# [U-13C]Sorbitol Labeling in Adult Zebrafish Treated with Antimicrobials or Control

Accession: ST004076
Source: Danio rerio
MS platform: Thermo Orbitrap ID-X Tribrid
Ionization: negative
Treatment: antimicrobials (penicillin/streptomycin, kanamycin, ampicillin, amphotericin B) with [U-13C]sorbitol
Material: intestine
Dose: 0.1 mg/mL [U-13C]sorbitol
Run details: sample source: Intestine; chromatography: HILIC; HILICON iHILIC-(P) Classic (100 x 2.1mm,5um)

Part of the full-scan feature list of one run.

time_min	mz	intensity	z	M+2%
13.59	276.940	4.5e3	-	-
13.59	322.001	4.1e3	-	-
13.60	278.989	1.0e4	-	-
13.60	474.897	7.5e3	-	-
13.60	316.889	6.7e3	-	-
13.60	376.964	6.6e3	-	-
13.60	262.958	4.9e3	-	-
13.60	73.030	4.1e3	-	-
13.60	200.945	1.2e4	-	-
13.60	141.004	6.3e3	-	-
13.60	197.942	5.7e3	-	-
13.61	376.920	4.1e4	-	-
13.61	458.923	1.2e4	-	-
13.61	141.003	7.4e3	-	-
13.61	141.032	6.8e3	-	-
13.61	418.975	6.3e3	-	-
13.61	239.997	4.1e3	-	-
13.62	320.998	5.5e4	1	7
13.62	78.959	5.4e4	-	-
13.62	278.987	1.8e4	-	-
13.62	432.841	1.3e4	-	-
13.62	316.898	1.0e4	-	-
13.62	398.901	8.8e3	-	-
13.62	89.025	8.3e3	1	-
13.62	141.001	5.4e3	-	-
13.62	282.948	5.2e3	-	-
13.62	514.845	5.1e3	-	-
13.62	174.945	4.9e3	-	-
13.62	141.088	4.7e3	-	-
13.63	127.001	1.7e4	-	-
13.63	141.011	1.3e4	-	-
13.63	403.001	1.1e4	1	-
13.63	262.955	7.7e3	-	-
13.63	141.072	6.5e3	-	-
13.63	344.958	5.7e3	-	-
13.63	280.946	4.2e3	-	-
13.64	360.990	1.0e4	-	-
13.64	316.900	6.3e3	-	-
13.64	140.996	5.5e3	-	-
13.64	480.905	4.1e3	-	-
